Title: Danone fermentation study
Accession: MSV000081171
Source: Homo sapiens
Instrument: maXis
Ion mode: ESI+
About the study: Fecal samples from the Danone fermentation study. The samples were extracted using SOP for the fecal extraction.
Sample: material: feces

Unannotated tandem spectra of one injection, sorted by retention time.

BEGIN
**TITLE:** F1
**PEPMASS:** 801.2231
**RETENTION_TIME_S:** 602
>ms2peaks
(87.0422, 18)
(101.0937, 13)
(137.1137, 16)
(200.1220, 18)
(203.1239, 14)
(226.9512, 19)
(287.1890, 13)
(313.2120, 13)
(315.2016, 17)
(337.1037, 29)
(389.2722, 18)
(457.2789, 22)
(479.0370, 14)
(545.3515, 15)
(633.1007, 14)
(667.4618, 20)
(667.7946, 30)
(670.9519, 19)
(707.4495, 16)
(738.5312, 15)
(771.5344, 13)
(797.0103, 14)
(797.5490, 16)
(797.9996, 15)
(798.5432, 19)
(799.1753, 14)
(799.2412, 34)
(799.5029, 31)
(799.5653, 27)
(801.2245, 100)
END

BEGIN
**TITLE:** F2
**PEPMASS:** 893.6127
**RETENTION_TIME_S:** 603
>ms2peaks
(90.9781, 5)
(99.0823, 4)
(157.1229, 4)
(159.1412, 4)
(175.1348, 3)
(186.1240, 3)
(235.1584, 3)
(257.1656, 3)
(291.2147, 5)
(326.8800, 5)
(337.1115, 4)
(365.1351, 4)
(465.1338, 4)
(478.3050, 3)
(562.7327, 3)
(582.9209, 3)
(589.3810, 3)
(667.4651, 7)
(670.4565, 4)
(670.9586, 6)
(724.9883, 4)
(728.4558, 3)
(774.1044, 3)
(841.5817, 5)
(841.9338, 4)
(844.5641, 4)
(890.8756, 3)
(891.1406, 10)
(891.3815, 3)
(891.5634, 6)
(891.6427, 22)
(893.6171, 100)
END

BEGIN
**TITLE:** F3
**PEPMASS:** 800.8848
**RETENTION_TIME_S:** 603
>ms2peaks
(87.0446, 40)
(226.9591, 20)
(229.1449, 21)
(261.1689, 21)
(277.1808, 18)
(337.0996, 34)
(417.2529, 17)
(452.2856, 15)
(533.3306, 16)
(643.9583, 14)
(650.4302, 14)
(744.8472, 14)
(759.5234, 20)
(771.4750, 14)
(797.6939, 14)
(798.2895, 17)
(799.1667, 15)
(799.2469, 28)
(800.8803, 100)
END

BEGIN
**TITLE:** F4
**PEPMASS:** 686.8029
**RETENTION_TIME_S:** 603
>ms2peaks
(115.0795, 16)
(117.0909, 11)
(118.0953, 8)
(184.8665, 9)
(214.1516, 12)
(235.1702, 11)
(243.0407, 8)
(244.1674, 12)
(247.8381, 12)
(248.1717, 8)
(353.1270, 8)
(371.2273, 8)
(371.7345, 8)
(487.7038, 8)
(562.3585, 9)
(622.4126, 8)
(628.9814, 8)
(643.4481, 8)
(666.7673, 13)
(667.4612, 49)
(667.7963, 67)
(668.1288, 29)
(684.4760, 23)
(684.7986, 19)
(685.1736, 10)
(686.8022, 100)
END

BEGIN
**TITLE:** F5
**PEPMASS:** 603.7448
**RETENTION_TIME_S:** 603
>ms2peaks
(81.0305, 6)
(117.0903, 7)
(142.9387, 9)
(155.0904, 7)
(155.1390, 9)
(182.8695, 9)
(186.1251, 6)
(202.9911, 7)
(203.1241, 10)
(206.1411, 6)
(206.9949, 9)
(226.9552, 9)
(227.0646, 7)
(273.9532, 10)
(322.2249, 10)
(336.9846, 8)
(337.1046, 10)
(353.8019, 6)
(365.1381, 13)
(368.0596, 11)
(402.9586, 6)
(436.8265, 7)
(469.3187, 8)
(476.7654, 15)
(600.9330, 7)
(601.4896, 14)
(601.5264, 13)
(601.5759, 11)
(603.7425, 100)
END

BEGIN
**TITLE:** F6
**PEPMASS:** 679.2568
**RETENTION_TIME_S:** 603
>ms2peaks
(337.1046, 48)
(338.1009, 6)
(365.1355, 100)
(366.1413, 15)
(495.2606, 4)
(631.4042, 5)
(675.9429, 6)
(676.1127, 8)
(676.4596, 7)
(677.1156, 6)
(677.4075, 31)
END

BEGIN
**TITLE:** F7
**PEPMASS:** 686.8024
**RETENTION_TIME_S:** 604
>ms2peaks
(87.0460, 9)
(108.0897, 9)
(117.0916, 16)
(118.0998, 11)
(177.1148, 9)
(184.8886, 10)
(198.9852, 8)
(215.1440, 13)
(267.1790, 8)
(331.2380, 10)
(334.8853, 9)
(337.1024, 11)
(389.2349, 18)
(496.3247, 12)
(515.1277, 8)
(525.3487, 10)
(667.4525, 56)
(667.7902, 48)
(668.1156, 53)
(668.4537, 9)
(680.3207, 11)
(681.4940, 9)
(683.4617, 15)
(684.4399, 11)
(684.4902, 17)
(684.5460, 9)
(684.7963, 9)
(684.9706, 13)
(685.1432, 24)
(686.8035, 100)
END

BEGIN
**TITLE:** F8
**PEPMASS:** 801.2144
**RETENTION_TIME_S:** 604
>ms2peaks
(82.9512, 26)
(87.0448, 99)
(101.0941, 32)
(117.0929, 41)
(200.1204, 36)
(203.1283, 43)
(256.1739, 54)
(320.2274, 26)
(380.2255, 27)
(668.1333, 29)
(767.5526, 25)
(772.0237, 36)
(774.5544, 26)
(786.8858, 44)
(795.6425, 24)
(797.9594, 26)
(798.5701, 27)
(798.8934, 30)
(799.2280, 46)
(799.5695, 58)
(801.2137, 100)
END

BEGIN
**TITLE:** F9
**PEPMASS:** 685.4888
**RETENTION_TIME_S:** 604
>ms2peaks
(79.0663, 29)
(94.0048, 40)
(157.1045, 32)
(297.8407, 33)
(335.1942, 29)
(365.1372, 38)
(366.1344, 48)
(445.2823, 27)
(517.7448, 28)
(525.3522, 33)
(525.8608, 38)
(604.4121, 34)
(630.0864, 30)
(667.4575, 90)
(667.7827, 100)
(670.4583, 37)
(671.2854, 28)
(679.4530, 33)
(682.3709, 29)
(683.4166, 34)
(683.4902, 49)
END

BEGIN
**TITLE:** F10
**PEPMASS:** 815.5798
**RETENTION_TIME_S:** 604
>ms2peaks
(81.0352, 47)
(87.0444, 46)
(117.0942, 33)
(160.1286, 33)
(226.0140, 26)
(230.0780, 35)
(268.8928, 25)
(286.1626, 25)
(321.0112, 37)
(337.1065, 47)
(338.1135, 25)
(347.9798, 36)
(388.7969, 25)
(483.3312, 27)
(503.3186, 26)
(505.3513, 30)
(581.8203, 26)
(595.3942, 27)
(598.8095, 25)
(649.2824, 29)
(667.7656, 24)
(677.0041, 30)
(729.0163, 47)
(729.4666, 28)
(734.0137, 29)
(764.8597, 32)
(771.9844, 26)
(812.0192, 36)
(812.1007, 39)
(812.5889, 100)
(813.0284, 62)
(813.5639, 47)
(813.6381, 29)
(813.7525, 31)
(813.9132, 48)
(814.0737, 48)
END

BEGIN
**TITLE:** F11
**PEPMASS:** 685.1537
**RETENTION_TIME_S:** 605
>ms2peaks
(87.0408, 50)
(99.0792, 37)
(117.0891, 100)
(175.1349, 48)
(186.1192, 44)
(247.8374, 38)
(284.7832, 36)
(337.1013, 59)
(365.0913, 40)
(365.1391, 69)
(367.1497, 44)
(389.2647, 51)
(495.3273, 45)
(505.3299, 52)
(622.4066, 38)
(660.0029, 39)
(666.7961, 36)
(667.4597, 78)
(667.7780, 50)
(668.7918, 47)
(677.4449, 38)
(681.4458, 41)
(682.9889, 45)
(683.5439, 58)
(683.6351, 40)
(685.1505, 80)
END

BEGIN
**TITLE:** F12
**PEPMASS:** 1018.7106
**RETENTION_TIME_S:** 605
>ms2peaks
(87.0458, 9)
(157.1024, 5)
(195.1041, 6)
(197.1221, 6)
(233.1725, 5)
(337.1030, 10)
(516.7957, 9)
(562.2683, 6)
(791.0157, 6)
(815.0504, 8)
(821.3807, 6)
(831.5630, 6)
(894.1113, 5)
(931.1155, 7)
(939.1201, 5)
(989.1324, 12)
(989.6143, 5)
(989.6856, 16)
(990.1655, 15)
(990.6616, 6)
(991.1934, 7)
(991.9496, 7)
(995.2060, 5)
(1014.2612, 9)
(1014.9989, 5)
(1015.0552, 5)
(1015.1486, 13)
(1015.2202, 12)
(1015.3364, 5)
(1015.7293, 9)
(1015.9120, 8)
(1015.9623, 6)
(1016.2237, 14)
(1016.7260, 5)
(1017.1357, 7)
(1018.7046, 100)
END

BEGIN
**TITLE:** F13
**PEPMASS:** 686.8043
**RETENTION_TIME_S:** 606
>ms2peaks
(81.0309, 9)
(117.0910, 7)
(157.1194, 5)
(175.1331, 3)
(186.1231, 3)
(215.1496, 4)
(305.2037, 6)
(331.2209, 3)
(350.7157, 3)
(438.2963, 5)
(525.3491, 3)
(552.3582, 3)
(563.3790, 4)
(619.4023, 3)
(667.4661, 11)
(667.7964, 8)
(668.1305, 3)
(679.4822, 5)
(683.4505, 3)
(684.4731, 6)
(684.8145, 4)
(685.1530, 13)
(685.2651, 4)
(686.8040, 100)
END

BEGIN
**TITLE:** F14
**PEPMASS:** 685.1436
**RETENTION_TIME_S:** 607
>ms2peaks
(81.0280, 69)
(99.0817, 100)
(117.0880, 84)
(173.1145, 49)
(175.1346, 66)
(186.1206, 99)
(233.1768, 88)
(244.1669, 49)
(255.1496, 55)
(267.1805, 58)
(273.1873, 96)
(285.8519, 91)
(302.2207, 62)
(325.2175, 55)
(367.1393, 53)
(369.2345, 49)
(379.2420, 68)
(409.2674, 48)
(437.2845, 55)
(447.2896, 84)
(496.3675, 62)
(505.3390, 53)
(525.3506, 75)
(621.4200, 63)
(640.4291, 54)
(667.4575, 97)
(679.4648, 73)
(679.8008, 65)
(682.1178, 52)
END

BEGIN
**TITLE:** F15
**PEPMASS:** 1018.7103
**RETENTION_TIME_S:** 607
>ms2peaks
(101.0949, 5)
(117.0928, 9)
(228.9521, 5)
(237.0801, 6)
(254.9805, 5)
(387.2323, 5)
(447.2936, 6)
(466.8614, 5)
(507.3426, 5)
(517.3408, 5)
(536.7105, 5)
(545.3767, 6)
(602.9677, 6)
(669.1195, 5)
(676.6982, 5)
(678.9887, 5)
(793.5209, 5)
(845.0930, 8)
(855.8251, 5)
(893.6005, 9)
(905.9750, 5)
(931.1733, 5)
(950.2454, 6)
(970.4868, 9)
(981.1208, 6)
(989.6989, 23)
(990.2018, 18)
(990.6731, 7)
(995.1085, 5)
(1004.5526, 7)
(1015.1572, 6)
(1015.1959, 10)
(1015.7194, 13)
(1016.2525, 15)
(1016.7428, 11)
(1018.7073, 100)
END

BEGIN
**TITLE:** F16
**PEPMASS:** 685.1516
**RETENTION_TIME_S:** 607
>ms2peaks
(87.0430, 67)
(115.0725, 70)
(117.0890, 72)
(186.1217, 84)
(215.1489, 60)
(233.1806, 100)
(247.8374, 66)
(267.1837, 60)
(312.1869, 49)
(325.2155, 52)
(337.1026, 73)
(447.2917, 70)
(505.3334, 66)
(621.4362, 55)
(664.4671, 53)
(667.7899, 75)
(679.4524, 84)
(679.8136, 53)
(680.1562, 56)
(680.4709, 60)
(681.7065, 89)
(683.4528, 54)
(685.1428, 81)
END

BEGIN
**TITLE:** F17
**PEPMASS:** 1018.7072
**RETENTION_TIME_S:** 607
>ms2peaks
(81.0696, 4)
(87.0428, 4)
(117.0905, 4)
(175.1348, 3)
(200.1246, 5)
(233.0775, 6)
(337.0975, 5)
(389.2571, 4)
(429.2784, 4)
(445.2854, 4)
(447.3040, 3)
(505.3462, 4)
(543.2125, 3)
(545.3482, 3)
(582.3659, 3)
(679.4753, 6)
(732.5525, 3)
(758.0120, 5)
(815.5619, 4)
(851.5243, 6)
(853.6093, 4)
(937.1481, 4)
(989.1534, 5)
(989.6763, 6)
(990.1438, 4)
(990.6813, 13)
(995.2001, 5)
(1007.7101, 3)
(1011.2866, 4)
(1015.0444, 3)
(1015.2203, 13)
(1015.6658, 8)
(1015.7170, 9)
(1016.2042, 15)
(1016.7276, 18)
(1018.7088, 100)
END

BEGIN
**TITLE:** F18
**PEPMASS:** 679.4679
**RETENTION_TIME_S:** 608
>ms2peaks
(87.0461, 4)
(117.0900, 4)
(157.1225, 5)
(175.1332, 8)
(185.1162, 5)
(186.1243, 10)
(203.1320, 4)
(227.8103, 6)
(233.1786, 5)
(244.1682, 6)
(337.1037, 68)
(338.0797, 5)
(338.1113, 11)
(365.1383, 100)
(366.1394, 18)
(466.3038, 6)
(631.4058, 6)
(676.1227, 4)
(676.7952, 11)
(677.1233, 20)
(677.4121, 34)
(677.7911, 8)
(679.4597, 6)
END

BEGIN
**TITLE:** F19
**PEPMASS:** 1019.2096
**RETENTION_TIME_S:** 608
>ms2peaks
(87.0448, 3)
(118.0962, 2)
(148.9747, 2)
(175.1340, 3)
(203.1268, 7)
(329.1725, 2)
(331.2276, 3)
(337.1134, 3)
(355.2773, 3)
(621.4224, 5)
(622.4197, 3)
(629.7648, 2)
(679.4741, 2)
(680.4546, 3)
(680.4877, 3)
(686.8083, 2)
(701.4409, 3)
(783.8701, 2)
(853.5192, 3)
(932.2208, 2)
(989.1703, 2)
(989.6894, 8)
(990.1915, 3)
(995.6823, 2)
(1012.3390, 4)
(1015.2274, 7)
(1015.7086, 12)
(1016.2252, 26)
(1016.7263, 18)
(1017.0693, 4)
(1017.1548, 5)
(1017.2219, 16)
(1017.4524, 3)
(1017.5129, 4)
(1017.6920, 52)
(1019.2082, 100)
END

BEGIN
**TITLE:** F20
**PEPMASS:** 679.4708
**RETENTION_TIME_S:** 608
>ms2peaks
(87.0440, 4)
(99.0796, 4)
(228.8179, 5)
(267.1821, 8)
(337.1058, 32)
(338.1052, 11)
(365.1346, 100)
(366.1369, 26)
(563.3793, 5)
(631.3908, 7)
(675.9485, 6)
(676.4506, 7)
(676.7845, 11)
(677.1259, 12)
(677.4114, 30)
(677.7872, 5)
END

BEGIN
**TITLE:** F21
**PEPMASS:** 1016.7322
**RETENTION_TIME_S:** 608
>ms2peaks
(81.0695, 15)
(117.0544, 13)
(117.0912, 40)
(145.0810, 16)
(175.1250, 24)
(176.1356, 13)
(186.1276, 37)
(203.1282, 26)
(206.1432, 16)
(212.9745, 16)
(297.2200, 17)
(329.1922, 26)
(331.2189, 14)
(337.1025, 41)
(355.2614, 15)
(362.9930, 14)
(447.2924, 20)
(457.2683, 15)
(561.3435, 14)
(737.2226, 14)
(737.5054, 24)
(776.9911, 17)
(853.5834, 19)
(911.6157, 19)
(930.6282, 21)
(931.1138, 39)
(932.6575, 15)
(960.2330, 18)
(969.7049, 21)
(994.6775, 26)
(995.1795, 36)
(996.1805, 15)
(1013.7221, 17)
(1013.9566, 14)
(1015.1978, 50)
(1016.7351, 100)
END

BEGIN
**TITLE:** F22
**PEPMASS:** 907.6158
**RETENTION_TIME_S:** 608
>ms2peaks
(80.9480, 6)
(87.0463, 12)
(90.9797, 7)
(99.0819, 17)
(147.0063, 6)
(157.1240, 5)
(164.1086, 5)
(184.8868, 5)
(189.0593, 7)
(253.1102, 7)
(260.9356, 6)
(299.1212, 7)
(338.1095, 6)
(403.0564, 6)
(647.4022, 6)
(782.2813, 6)
(784.2205, 9)
(802.8704, 10)
(837.0704, 6)
(837.4097, 6)
(863.5658, 14)
(868.0002, 6)
(869.8278, 5)
(884.6325, 14)
(885.1144, 13)
(885.6000, 18)
(894.9770, 6)
(903.1356, 11)
(903.6136, 20)
(903.6828, 12)
(904.1528, 13)
(904.6246, 18)
(904.9547, 11)
(905.1419, 41)
(905.6430, 30)
(907.6222, 100)
END

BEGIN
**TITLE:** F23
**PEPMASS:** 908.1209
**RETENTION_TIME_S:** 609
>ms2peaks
(99.0805, 7)
(156.9888, 5)
(161.1177, 4)
(177.1198, 3)
(226.9558, 4)
(264.1919, 4)
(309.1277, 4)
(313.1891, 4)
(322.2258, 5)
(337.1079, 8)
(443.1174, 3)
(576.9243, 3)
(661.4494, 4)
(677.4769, 3)
(723.1852, 3)
(736.4934, 4)
(743.3873, 4)
(746.4093, 3)
(802.5455, 4)
(824.5596, 5)
(849.8037, 4)
(855.5826, 4)
(855.6229, 4)
(860.9069, 4)
(863.5851, 6)
(873.0749, 4)
(875.2460, 4)
(884.6231, 5)
(904.1379, 11)
(904.6328, 9)
(904.7329, 4)
(905.1420, 15)
(905.6438, 22)
(906.1159, 11)
(906.3734, 5)
(908.1193, 100)
END

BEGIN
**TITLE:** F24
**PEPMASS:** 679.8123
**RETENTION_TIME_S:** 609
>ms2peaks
(87.0425, 4)
(99.0842, 5)
(117.0911, 7)
(175.1327, 6)
(185.1177, 5)
(233.1758, 4)
(337.1044, 46)
(338.1059, 13)
(365.0833, 4)
(365.1358, 100)
(366.1411, 20)
(631.4042, 5)
(676.7929, 13)
(677.1267, 8)
(677.4039, 21)
(677.4512, 14)
(677.7974, 5)
END

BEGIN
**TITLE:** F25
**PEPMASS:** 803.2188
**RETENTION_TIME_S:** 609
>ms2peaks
(81.0317, 11)
(87.0417, 17)
(101.0959, 10)
(117.0885, 6)
(157.0974, 8)
(229.1460, 7)
(313.6836, 6)
(394.2441, 8)
(441.8171, 6)
(445.2480, 6)
(480.3394, 8)
(533.3260, 9)
(591.3690, 7)
(636.9882, 6)
(729.3803, 6)
(778.0429, 6)
(783.1953, 9)
(799.2387, 10)
(799.4761, 10)
(800.5545, 48)
(800.8864, 52)
(801.2330, 17)
(801.5522, 22)
(801.6481, 7)
(803.2159, 100)
END

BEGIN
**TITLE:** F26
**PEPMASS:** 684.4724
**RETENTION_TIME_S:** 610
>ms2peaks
(81.0310, 52)
(87.0442, 46)
(99.0804, 40)
(117.0908, 100)
(186.1226, 74)
(233.1783, 40)
(244.1718, 51)
(247.8287, 63)
(267.1764, 87)
(273.1815, 39)
(302.2083, 28)
(306.2040, 41)
(325.2189, 44)
(331.2242, 51)
(337.1054, 26)
(366.1451, 28)
(380.7456, 27)
(383.2619, 29)
(467.3117, 36)
(563.3792, 33)
(622.4161, 25)
(679.4639, 51)
(679.8116, 26)
(680.4748, 26)
(680.9741, 28)
(684.4633, 54)
END

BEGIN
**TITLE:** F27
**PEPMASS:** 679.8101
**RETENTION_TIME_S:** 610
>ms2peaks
(117.0914, 6)
(157.1232, 5)
(175.1306, 4)
(186.1272, 7)
(233.1817, 6)
(247.8328, 7)
(337.1042, 38)
(338.1073, 14)
(365.1374, 100)
(366.1374, 19)
(367.1498, 5)
(438.2862, 6)
(447.2888, 9)
(676.4536, 7)
(676.7853, 8)
(677.1218, 14)
(677.4061, 29)
END

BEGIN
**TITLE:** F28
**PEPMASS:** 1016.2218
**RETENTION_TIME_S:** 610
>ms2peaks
(81.0322, 22)
(87.0450, 100)
(117.0896, 43)
(145.0880, 20)
(157.1259, 19)
(175.1329, 35)
(203.1249, 28)
(206.1377, 25)
(232.9720, 15)
(233.1761, 46)
(311.1933, 18)
(316.2039, 15)
(337.0987, 34)
(366.1344, 15)
(447.2866, 28)
(496.3775, 16)
(505.3376, 27)
(564.3941, 15)
(679.4866, 14)
(737.4927, 43)
(738.4995, 23)
(795.5648, 22)
(802.5245, 16)
(911.6589, 16)
(932.1415, 26)
(966.1558, 16)
(969.6596, 15)
(995.1840, 30)
(995.7074, 24)
(1013.1873, 16)
(1013.2413, 27)
(1013.7477, 20)
(1014.2415, 16)
(1016.2244, 99)
END

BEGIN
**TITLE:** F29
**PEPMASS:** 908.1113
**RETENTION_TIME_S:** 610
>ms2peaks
(87.0439, 5)
(115.0808, 5)
(140.0716, 3)
(157.1221, 9)
(206.1408, 7)
(230.0150, 4)
(243.0019, 4)
(337.1058, 4)
(371.2615, 4)
(429.2687, 5)
(433.2328, 3)
(468.3159, 3)
(473.9845, 4)
(576.8031, 4)
(604.8468, 3)
(644.2031, 3)
(667.7914, 3)
(743.2638, 3)
(812.5933, 5)
(833.5247, 4)
(841.6849, 4)
(846.9955, 3)
(863.5834, 6)
(875.1207, 3)
(884.6191, 15)
(885.1197, 9)
(886.5836, 5)
(894.8103, 4)
(903.0108, 4)
(903.6561, 4)
(904.6356, 5)
(905.0648, 6)
(905.1520, 13)
(905.6612, 9)
(906.1477, 19)
(908.1200, 100)
END

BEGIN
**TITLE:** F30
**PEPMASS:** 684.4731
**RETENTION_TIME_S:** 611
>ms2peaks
(81.0311, 81)
(87.0430, 37)
(99.0789, 59)
(101.0948, 37)
(117.0906, 92)
(157.1208, 41)
(175.1337, 59)
(215.1474, 71)
(247.8343, 37)
(255.1586, 47)
(286.8648, 41)
(287.1885, 36)
(325.2212, 68)
(337.1102, 33)
(409.2715, 37)
(438.2827, 39)
(445.2757, 32)
(447.2832, 45)
(448.3010, 32)
(505.3392, 67)
(563.3845, 68)
(621.4159, 45)
(679.4652, 100)
(680.9764, 48)
(684.4709, 53)
END

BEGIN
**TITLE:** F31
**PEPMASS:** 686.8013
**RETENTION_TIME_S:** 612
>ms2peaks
(81.0306, 4)
(87.0443, 3)
(99.0804, 3)
(117.0903, 3)
(175.1343, 4)
(186.1258, 2)
(215.1464, 4)
(233.1765, 3)
(244.1682, 3)
(247.8311, 2)
(248.1629, 2)
(258.1614, 2)
(267.1753, 3)
(273.1855, 3)
(325.2174, 5)
(331.2150, 2)
(344.9049, 2)
(389.2545, 3)
(438.7868, 2)
(447.2895, 2)
(467.3153, 3)
(505.3366, 2)
(554.3722, 2)
(563.3759, 2)
(621.4175, 3)
(679.4587, 5)
(679.8089, 2)
(684.4761, 4)
(684.8058, 5)
(685.1495, 8)
(686.7997, 100)
END

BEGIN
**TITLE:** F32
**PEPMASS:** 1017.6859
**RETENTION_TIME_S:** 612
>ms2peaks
(81.0305, 2)
(87.0426, 5)
(117.0906, 6)
(146.0911, 3)
(175.1363, 2)
(233.1842, 3)
(302.2119, 3)
(476.3357, 2)
(503.3150, 3)
(505.3340, 4)
(563.3710, 3)
(619.3954, 2)
(677.4261, 3)
(679.4550, 5)
(737.5025, 4)
(739.5225, 2)
(795.5553, 7)
(853.5772, 4)
(907.6063, 2)
(911.6234, 4)
(969.6729, 3)
(994.6793, 6)
(995.1770, 8)
(995.6984, 6)
(996.6740, 5)
(1009.6760, 3)
(1013.2224, 6)
(1013.7173, 2)
(1014.0851, 2)
(1015.2128, 25)
(1015.5627, 3)
(1015.7081, 29)
(1017.6834, 100)
END

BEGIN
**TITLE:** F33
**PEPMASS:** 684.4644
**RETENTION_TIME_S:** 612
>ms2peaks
(81.0315, 43)
(87.0432, 86)
(99.0805, 33)
(117.0905, 78)
(157.1212, 31)
(175.1303, 36)
(186.1214, 57)
(215.1426, 30)
(233.1743, 37)
(244.1690, 34)
(247.8296, 39)
(267.1779, 46)
(273.1890, 53)
(306.2047, 40)
(325.2220, 33)
(344.9015, 37)
(371.2432, 47)
(380.2490, 36)
(389.2520, 34)
(438.2886, 45)
(447.2914, 55)
(467.3082, 31)
(496.3284, 43)
(505.3330, 43)
(563.3735, 33)
(621.4142, 58)
(679.4590, 100)
(684.4640, 30)
END

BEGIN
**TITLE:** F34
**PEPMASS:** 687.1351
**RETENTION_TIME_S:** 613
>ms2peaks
(81.0309, 2)
(87.0432, 5)
(99.0802, 3)
(101.0959, 1)
(117.0902, 5)
(175.1314, 2)
(186.1239, 4)
(200.1248, 2)
(233.1747, 2)
(247.8272, 2)
(258.1592, 1)
(267.1758, 3)
(286.8599, 2)
(305.8746, 3)
(306.2074, 2)
(325.2132, 2)
(389.2494, 2)
(409.2676, 2)
(438.2856, 2)
(447.2939, 2)
(467.3036, 2)
(496.3271, 1)
(505.3333, 3)
(525.8523, 2)
(563.3768, 2)
(679.4657, 3)
(679.8048, 2)
(684.4618, 4)
(684.8029, 5)
(685.1443, 6)
(685.4324, 9)
(685.4822, 5)
(687.1345, 100)
END

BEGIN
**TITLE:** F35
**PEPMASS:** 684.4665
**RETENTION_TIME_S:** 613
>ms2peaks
(81.0310, 87)
(87.0433, 71)
(99.0775, 32)
(117.0899, 66)
(175.1326, 40)
(186.1264, 53)
(215.1440, 55)
(229.1485, 35)
(247.8302, 39)
(267.1735, 71)
(273.1886, 51)
(305.8708, 34)
(313.1955, 34)
(325.2211, 67)
(380.2456, 36)
(389.2510, 61)
(438.2866, 65)
(445.2758, 32)
(447.2965, 44)
(467.3100, 29)
(563.3698, 53)
(621.4233, 68)
(679.4564, 100)
(681.4607, 29)
(684.4735, 55)
END

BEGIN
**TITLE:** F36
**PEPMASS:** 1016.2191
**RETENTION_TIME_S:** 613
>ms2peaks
(81.0291, 13)
(87.0438, 33)
(115.0734, 7)
(117.0900, 12)
(203.1277, 8)
(291.2238, 9)
(331.2166, 10)
(389.2458, 8)
(447.2890, 18)
(505.3546, 8)
(563.3762, 10)
(620.4029, 11)
(677.4402, 10)
(679.4689, 21)
(737.5004, 13)
(793.5424, 11)
(795.5378, 16)
(796.5471, 10)
(853.5917, 14)
(969.6621, 8)
(994.6738, 25)
(994.7275, 10)
(995.1730, 33)
(995.6760, 31)
(996.6915, 7)
(1012.7289, 12)
(1013.2072, 8)
(1013.7061, 7)
(1016.2167, 100)
END

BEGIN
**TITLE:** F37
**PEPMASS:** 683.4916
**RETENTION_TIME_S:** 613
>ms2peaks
(87.0430, 68)
(99.0813, 54)
(115.0742, 27)
(117.0903, 100)
(157.1230, 36)
(175.1326, 55)
(186.1218, 56)
(215.1457, 39)
(233.1713, 30)
(244.1649, 42)
(267.1761, 48)
(273.1842, 46)
(305.8685, 51)
(325.2206, 40)
(331.2097, 30)
(365.1358, 65)
(366.1359, 100)
(371.2450, 37)
(389.2570, 42)
(390.2569, 27)
(438.2851, 35)
(447.2885, 43)
(467.3040, 54)
(496.3237, 42)
(505.3382, 27)
(621.4130, 42)
(661.4438, 28)
(679.4528, 69)
(680.4617, 46)
END

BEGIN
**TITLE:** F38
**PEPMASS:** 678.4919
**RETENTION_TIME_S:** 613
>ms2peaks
(81.0316, 10)
(87.0433, 5)
(99.0814, 6)
(117.0903, 6)
(175.1321, 5)
(186.1226, 5)
(244.1616, 4)
(247.8300, 5)
(273.1893, 5)
(322.2113, 4)
(337.1049, 45)
(338.1115, 7)
(365.1348, 100)
(366.1350, 20)
(389.2485, 4)
(409.2665, 6)
(429.2767, 5)
(438.2836, 6)
(467.3038, 6)
(468.3120, 4)
(525.3421, 5)
(525.8552, 6)
(563.3431, 5)
(631.4052, 5)
(675.4503, 7)
(675.9379, 5)
(676.4363, 6)
(676.7831, 9)
END

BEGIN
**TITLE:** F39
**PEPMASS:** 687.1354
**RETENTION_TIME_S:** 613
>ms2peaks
(81.0309, 1)
(87.0433, 3)
(99.0803, 2)
(101.0944, 2)
(115.0733, 1)
(117.0902, 3)
(175.1320, 2)
(186.1249, 3)
(215.1469, 3)
(229.1445, 2)
(233.1741, 2)
(244.1656, 2)
(267.1764, 2)
(273.1861, 2)
(305.8720, 2)
(325.2175, 3)
(344.9017, 1)
(363.9153, 1)
(389.2536, 2)
(409.2653, 2)
(438.2848, 2)
(447.2910, 2)
(467.8116, 1)
(496.3300, 1)
(505.3330, 2)
(563.3723, 2)
(621.4130, 2)
(679.4608, 3)
(679.8087, 2)
(680.1426, 1)
(684.4692, 3)
(684.7961, 3)
(685.1429, 6)
(685.4325, 21)
(687.1339, 100)
END

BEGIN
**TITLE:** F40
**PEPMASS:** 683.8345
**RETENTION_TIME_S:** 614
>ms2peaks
(87.0431, 81)
(99.0799, 57)
(117.0901, 65)
(175.1322, 44)
(186.1234, 41)
(233.1719, 41)
(247.8328, 55)
(267.1766, 50)
(273.1830, 34)
(305.8724, 41)
(337.1037, 31)
(338.1070, 42)
(366.1384, 57)
(380.2473, 34)
(389.2513, 56)
(409.2719, 56)
(438.2859, 36)
(447.2915, 47)
(467.3083, 52)
(467.8141, 36)
(496.3284, 32)
(505.3350, 76)
(525.3514, 36)
(563.3714, 59)
(621.4162, 39)
(622.4167, 34)
(663.4518, 41)
(679.4576, 100)
(680.4643, 50)
END
